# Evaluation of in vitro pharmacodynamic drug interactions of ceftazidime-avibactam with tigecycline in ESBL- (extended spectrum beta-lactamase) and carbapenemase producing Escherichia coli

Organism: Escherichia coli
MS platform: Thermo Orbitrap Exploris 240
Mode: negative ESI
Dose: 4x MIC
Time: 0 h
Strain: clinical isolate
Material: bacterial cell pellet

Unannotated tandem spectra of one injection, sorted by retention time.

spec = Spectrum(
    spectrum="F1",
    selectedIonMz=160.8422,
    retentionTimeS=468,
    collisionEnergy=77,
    mz_values=[160.8426, 124.0343, 102.9977, 82.9927, 56.0174],
    intensity_values=[1.000, 0.028, 0.025, 0.030, 0.030]
)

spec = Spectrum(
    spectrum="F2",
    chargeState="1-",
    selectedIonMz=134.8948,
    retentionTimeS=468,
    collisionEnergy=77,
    mz_values=[134.8949, 99.9260, 92.1153, 92.0254],
    intensity_values=[1.000, 0.155, 0.020, 0.047]
)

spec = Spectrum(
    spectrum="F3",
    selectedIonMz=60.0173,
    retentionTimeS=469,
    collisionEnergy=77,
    mz_values=[60.0173],
    intensity_values=[1.000]
)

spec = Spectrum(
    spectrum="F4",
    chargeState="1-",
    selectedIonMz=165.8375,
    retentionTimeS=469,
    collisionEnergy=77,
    mz_values=[165.8375, 79.9572, 63.2772, 55.4053, 45.1599],
    intensity_values=[1.000, 0.047, 0.056, 0.043, 0.044]
)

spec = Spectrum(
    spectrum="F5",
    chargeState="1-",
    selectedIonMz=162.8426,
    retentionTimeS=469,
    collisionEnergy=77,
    mz_values=[162.8401, 91.5540, 69.6283, 68.1602, 41.7350],
    intensity_values=[1.000, 0.019, 0.020, 0.017, 0.020]
)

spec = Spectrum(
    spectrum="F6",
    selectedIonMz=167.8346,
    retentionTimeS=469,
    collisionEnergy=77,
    mz_values=[167.8351, 136.9899, 132.8678, 60.0310],
    intensity_values=[1.000, 0.138, 0.248, 0.144]
)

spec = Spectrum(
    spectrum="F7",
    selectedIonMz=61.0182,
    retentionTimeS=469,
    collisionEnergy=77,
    mz_values=[61.0182],
    intensity_values=[1.000]
)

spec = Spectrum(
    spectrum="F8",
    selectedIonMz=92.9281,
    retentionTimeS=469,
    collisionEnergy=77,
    mz_values=[92.9282, 83.5333, 78.6610, 70.6432, 47.4094],
    intensity_values=[1.000, 0.065, 0.067, 0.068, 0.074]
)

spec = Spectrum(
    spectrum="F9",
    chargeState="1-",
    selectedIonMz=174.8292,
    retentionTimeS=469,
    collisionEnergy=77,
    mz_values=[174.8283, 98.0319, 51.4550, 44.0522],
    intensity_values=[1.000, 0.179, 0.164, 0.202]
)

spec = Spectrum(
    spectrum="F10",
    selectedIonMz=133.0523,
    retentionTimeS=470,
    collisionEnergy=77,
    mz_values=[133.0523, 69.9021],
    intensity_values=[1.000, 0.057]
)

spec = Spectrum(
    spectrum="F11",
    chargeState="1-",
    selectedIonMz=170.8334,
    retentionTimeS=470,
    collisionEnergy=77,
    mz_values=[170.8335, 161.5275, 128.9002, 65.1846, 55.1770],
    intensity_values=[1.000, 0.063, 0.073, 0.055, 0.063]
)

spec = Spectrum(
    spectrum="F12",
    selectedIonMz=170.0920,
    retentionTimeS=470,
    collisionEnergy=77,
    mz_values=[170.0923, 153.0652, 109.0759, 72.0093],
    intensity_values=[0.465, 1.000, 0.222, 0.466]
)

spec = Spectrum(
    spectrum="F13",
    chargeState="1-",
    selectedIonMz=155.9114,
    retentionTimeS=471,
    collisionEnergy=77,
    mz_values=[155.9113, 72.0978, 61.9885, 59.9244],
    intensity_values=[0.554, 0.040, 1.000, 0.040]
)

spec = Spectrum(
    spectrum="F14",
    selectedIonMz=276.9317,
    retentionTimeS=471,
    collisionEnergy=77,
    mz_values=[276.9321, 266.8027, 265.8990, 258.9217],
    intensity_values=[0.469, 0.267, 0.249, 1.000]
)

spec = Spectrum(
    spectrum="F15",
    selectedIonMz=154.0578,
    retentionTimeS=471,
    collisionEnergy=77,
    mz_values=[150.2612, 140.6597, 123.7671, 99.5548, 99.3985, 99.3464, 82.8610, 78.5777, 63.8192, 61.7174, 47.9996],
    intensity_values=[0.081, 0.074, 0.069, 0.071, 0.085, 0.076, 0.072, 0.089, 0.077, 0.073, 1.000]
)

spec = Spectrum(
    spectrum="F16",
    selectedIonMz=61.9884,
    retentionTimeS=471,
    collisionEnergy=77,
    mz_values=[61.9885, 45.9935],
    intensity_values=[1.000, 0.068]
)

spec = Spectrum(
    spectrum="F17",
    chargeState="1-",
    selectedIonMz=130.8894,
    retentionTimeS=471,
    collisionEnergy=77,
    mz_values=[130.8895, 113.0250, 87.0452, 70.0069, 59.0137],
    intensity_values=[1.000, 0.016, 0.171, 0.009, 0.012]
)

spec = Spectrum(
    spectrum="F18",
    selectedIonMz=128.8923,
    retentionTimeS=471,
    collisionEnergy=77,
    mz_values=[128.8924, 103.1198, 101.0246, 85.0298],
    intensity_values=[1.000, 0.008, 0.011, 0.028]
)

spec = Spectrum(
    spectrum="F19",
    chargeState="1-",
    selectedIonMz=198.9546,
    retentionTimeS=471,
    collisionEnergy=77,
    mz_values=[198.9544, 180.9448, 82.3330, 79.8159, 72.5763, 50.6706],
    intensity_values=[1.000, 0.215, 0.083, 0.079, 0.102, 0.089]
)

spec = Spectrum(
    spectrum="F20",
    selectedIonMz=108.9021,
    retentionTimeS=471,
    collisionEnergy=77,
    mz_values=[108.9021, 80.4805, 63.4913, 43.3429],
    intensity_values=[1.000, 0.408, 0.382, 0.398]
)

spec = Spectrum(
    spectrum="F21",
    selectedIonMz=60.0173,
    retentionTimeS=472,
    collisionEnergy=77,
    mz_values=[60.0173],
    intensity_values=[1.000]
)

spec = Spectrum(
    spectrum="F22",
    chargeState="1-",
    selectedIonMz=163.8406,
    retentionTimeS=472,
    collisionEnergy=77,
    mz_values=[163.8405, 158.5307, 156.7468, 60.4642, 47.3813, 44.2008, 41.5581],
    intensity_values=[1.000, 0.068, 0.079, 0.076, 0.069, 0.079, 0.066]
)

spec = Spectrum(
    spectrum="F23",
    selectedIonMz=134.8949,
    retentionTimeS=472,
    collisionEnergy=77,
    mz_values=[134.8952, 99.9257, 92.0256, 70.9293],
    intensity_values=[1.000, 0.176, 0.179, 0.027]
)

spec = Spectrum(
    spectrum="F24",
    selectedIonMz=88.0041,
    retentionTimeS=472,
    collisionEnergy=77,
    mz_values=[74.8627, 70.6149, 65.7920, 65.5003, 62.3999, 57.8853, 54.8478, 50.9733, 48.7375],
    intensity_values=[0.900, 0.886, 1.000, 0.902, 0.794, 0.775, 0.793, 0.747, 0.854]
)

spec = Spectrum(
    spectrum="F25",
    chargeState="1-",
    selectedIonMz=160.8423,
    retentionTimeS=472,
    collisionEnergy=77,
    mz_values=[160.8424, 107.4427, 86.2929, 85.3015, 82.7137, 70.3075, 66.1569, 54.0674],
    intensity_values=[1.000, 0.021, 0.022, 0.024, 0.023, 0.022, 0.024, 0.026]
)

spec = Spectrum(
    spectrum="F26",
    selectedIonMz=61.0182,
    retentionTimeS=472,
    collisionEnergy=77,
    mz_values=[61.0182, 41.0365],
    intensity_values=[1.000, 0.018]
)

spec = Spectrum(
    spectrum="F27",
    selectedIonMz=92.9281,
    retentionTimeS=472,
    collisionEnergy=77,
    mz_values=[92.9281, 71.4193, 53.1583, 50.9503, 47.9090, 46.5124, 45.4775],
    intensity_values=[1.000, 0.072, 0.069, 0.072, 0.074, 0.091, 0.082]
)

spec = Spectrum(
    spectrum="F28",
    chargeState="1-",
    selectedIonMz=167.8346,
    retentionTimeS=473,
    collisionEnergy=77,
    mz_values=[167.8348, 132.8684, 49.1915, 45.6514, 42.1206],
    intensity_values=[1.000, 0.313, 0.254, 0.236, 0.220]
)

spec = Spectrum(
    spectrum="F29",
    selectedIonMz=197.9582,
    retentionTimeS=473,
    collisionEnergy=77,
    mz_values=[197.9584, 162.8394, 160.8423, 97.0756, 73.0762],
    intensity_values=[0.267, 1.000, 0.436, 0.108, 0.073]
)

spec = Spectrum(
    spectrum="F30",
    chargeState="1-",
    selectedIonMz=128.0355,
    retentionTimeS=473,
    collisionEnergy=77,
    mz_values=[128.0355, 84.0457],
    intensity_values=[1.000, 0.006]
)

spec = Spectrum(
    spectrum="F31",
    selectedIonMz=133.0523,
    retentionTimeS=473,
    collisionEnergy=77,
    mz_values=[133.0522, 91.0513, 74.0434],
    intensity_values=[1.000, 0.039, 0.041]
)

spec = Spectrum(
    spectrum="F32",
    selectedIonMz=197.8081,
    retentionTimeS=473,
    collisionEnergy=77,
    mz_values=[197.8087, 162.8392, 160.8425],
    intensity_values=[0.416, 1.000, 0.387]
)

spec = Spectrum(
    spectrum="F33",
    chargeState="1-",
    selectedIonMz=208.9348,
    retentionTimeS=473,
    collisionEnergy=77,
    mz_values=[88.0540, 61.0769],
    intensity_values=[0.855, 1.000]
)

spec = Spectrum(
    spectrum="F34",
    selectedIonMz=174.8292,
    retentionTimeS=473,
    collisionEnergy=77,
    mz_values=[174.8280, 163.6164, 148.0334, 84.1218, 75.0226],
    intensity_values=[1.000, 0.178, 0.152, 0.162, 0.154]
)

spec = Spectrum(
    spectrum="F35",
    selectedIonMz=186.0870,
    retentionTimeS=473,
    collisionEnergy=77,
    mz_values=[186.0879, 175.1196, 169.0609, 125.0975, 125.0708, 72.0094],
    intensity_values=[1.000, 0.562, 0.887, 0.961, 0.819, 0.684]
)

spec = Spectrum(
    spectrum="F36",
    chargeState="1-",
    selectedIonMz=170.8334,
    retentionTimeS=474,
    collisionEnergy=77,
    mz_values=[170.8336, 128.9015, 56.9417],
    intensity_values=[1.000, 0.074, 0.035]
)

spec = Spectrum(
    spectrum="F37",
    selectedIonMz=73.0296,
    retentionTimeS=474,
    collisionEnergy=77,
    mz_values=[73.0296, 45.7465],
    intensity_values=[1.000, 0.023]
)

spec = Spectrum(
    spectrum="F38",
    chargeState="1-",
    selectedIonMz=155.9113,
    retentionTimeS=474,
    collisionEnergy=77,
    mz_values=[155.9114, 61.9884],
    intensity_values=[0.355, 1.000]
)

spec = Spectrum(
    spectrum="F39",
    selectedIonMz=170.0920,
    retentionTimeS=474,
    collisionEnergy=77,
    mz_values=[170.0923, 153.0654, 134.8656, 126.0576, 72.0097, 62.0405],
    intensity_values=[0.493, 1.000, 0.143, 0.127, 0.255, 0.127]
)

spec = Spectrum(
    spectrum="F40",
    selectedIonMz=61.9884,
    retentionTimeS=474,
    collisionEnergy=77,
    mz_values=[61.9885, 45.9935],
    intensity_values=[1.000, 0.069]
)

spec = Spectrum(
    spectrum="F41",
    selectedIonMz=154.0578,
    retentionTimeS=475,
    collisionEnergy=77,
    mz_values=[140.1815, 64.7553, 47.9995, 42.8640, 40.4484],
    intensity_values=[0.082, 0.083, 1.000, 0.075, 0.090]
)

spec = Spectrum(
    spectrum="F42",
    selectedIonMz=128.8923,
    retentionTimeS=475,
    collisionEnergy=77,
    mz_values=[128.8924, 85.0297],
    intensity_values=[1.000, 0.013]
)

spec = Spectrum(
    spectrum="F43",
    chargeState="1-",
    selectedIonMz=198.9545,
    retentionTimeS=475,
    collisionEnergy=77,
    mz_values=[198.9550, 180.9445, 174.3697, 136.3148, 99.9484, 94.1646, 49.4401, 48.6735, 46.5162, 46.2668],
    intensity_values=[1.000, 0.269, 0.109, 0.082, 0.099, 0.084, 0.082, 0.073, 0.077, 0.079]
)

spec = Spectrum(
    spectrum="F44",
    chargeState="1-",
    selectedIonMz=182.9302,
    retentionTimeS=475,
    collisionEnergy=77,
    mz_values=[182.9301, 61.9884],
    intensity_values=[0.231, 1.000]
)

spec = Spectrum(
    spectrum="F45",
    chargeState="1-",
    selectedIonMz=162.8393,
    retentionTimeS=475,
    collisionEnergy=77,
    mz_values=[162.8400, 72.5150, 63.5163, 61.6357, 58.3954, 42.2222],
    intensity_values=[1.000, 0.014, 0.014, 0.016, 0.014, 0.014]
)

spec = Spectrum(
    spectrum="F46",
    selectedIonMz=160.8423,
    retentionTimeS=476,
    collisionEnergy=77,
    mz_values=[160.8424, 61.9885, 56.4664, 47.4879],
    intensity_values=[1.000, 0.028, 0.022, 0.020]
)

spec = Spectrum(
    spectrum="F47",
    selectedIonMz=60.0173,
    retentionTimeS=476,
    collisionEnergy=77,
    mz_values=[60.0173, 59.0140],
    intensity_values=[1.000, 0.005]
)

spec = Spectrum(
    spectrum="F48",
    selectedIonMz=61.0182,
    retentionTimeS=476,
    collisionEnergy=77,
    mz_values=[61.0181],
    intensity_values=[1.000]
)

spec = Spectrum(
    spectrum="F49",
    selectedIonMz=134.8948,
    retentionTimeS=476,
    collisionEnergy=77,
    mz_values=[134.8949, 99.9261, 92.0259, 79.9865, 65.0146, 40.9742],
    intensity_values=[1.000, 0.145, 0.068, 0.014, 0.022, 0.015]
)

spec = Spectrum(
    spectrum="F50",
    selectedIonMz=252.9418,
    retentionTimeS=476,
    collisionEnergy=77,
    mz_values=[198.9549, 83.5296],
    intensity_values=[1.000, 0.318]
)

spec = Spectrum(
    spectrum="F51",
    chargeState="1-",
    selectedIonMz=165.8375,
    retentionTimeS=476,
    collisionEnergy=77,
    mz_values=[165.8376, 128.5802, 122.5776, 113.2199],
    intensity_values=[1.000, 0.040, 0.040, 0.040]
)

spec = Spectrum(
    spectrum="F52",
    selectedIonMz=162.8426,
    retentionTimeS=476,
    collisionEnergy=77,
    mz_values=[162.8401, 105.9339, 85.4652, 79.1188, 74.4664, 66.5168, 65.5756, 58.4408, 54.8395, 48.6412],
    intensity_values=[1.000, 0.014, 0.013, 0.014, 0.013, 0.013, 0.013, 0.013, 0.013, 0.016]
)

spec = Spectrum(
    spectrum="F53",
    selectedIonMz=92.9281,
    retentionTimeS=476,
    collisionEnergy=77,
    mz_values=[92.9282, 77.5264, 73.7453, 67.6450, 45.0131],
    intensity_values=[1.000, 0.058, 0.064, 0.054, 0.051]
)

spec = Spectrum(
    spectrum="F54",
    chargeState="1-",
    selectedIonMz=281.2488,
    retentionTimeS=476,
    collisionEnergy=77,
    mz_values=[281.2488, 83.8947],
    intensity_values=[1.000, 0.032]
)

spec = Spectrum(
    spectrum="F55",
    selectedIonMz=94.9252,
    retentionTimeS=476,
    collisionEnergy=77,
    mz_values=[94.9254, 41.9485, 41.9056],
    intensity_values=[1.000, 0.053, 0.054]
)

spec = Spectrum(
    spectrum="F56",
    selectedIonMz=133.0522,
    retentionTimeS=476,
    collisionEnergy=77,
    mz_values=[133.0524, 91.9720],
    intensity_values=[1.000, 0.048]
)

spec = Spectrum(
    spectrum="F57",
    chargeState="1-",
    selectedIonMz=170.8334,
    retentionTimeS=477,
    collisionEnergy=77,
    mz_values=[170.8335, 154.8822, 128.9010, 54.2387, 50.4816, 49.6012, 49.2390],
    intensity_values=[1.000, 0.022, 0.041, 0.022, 0.019, 0.019, 0.029]
)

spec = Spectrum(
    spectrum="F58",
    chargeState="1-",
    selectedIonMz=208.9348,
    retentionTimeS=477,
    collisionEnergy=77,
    mz_values=[187.2153, 158.5866, 89.0248, 64.7428, 55.0952, 49.0261],
    intensity_values=[0.944, 0.974, 0.803, 0.761, 0.887, 1.000]
)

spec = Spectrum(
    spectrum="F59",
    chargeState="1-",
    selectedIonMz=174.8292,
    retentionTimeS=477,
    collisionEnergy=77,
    mz_values=[174.8276, 165.5185, 159.7603, 101.6242, 75.5176, 53.4819],
    intensity_values=[1.000, 0.092, 0.073, 0.087, 0.099, 0.084]
)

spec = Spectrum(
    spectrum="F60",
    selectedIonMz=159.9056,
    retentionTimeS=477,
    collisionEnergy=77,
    mz_values=[159.9055, 61.9885, 45.9936],
    intensity_values=[0.360, 1.000, 0.050]
)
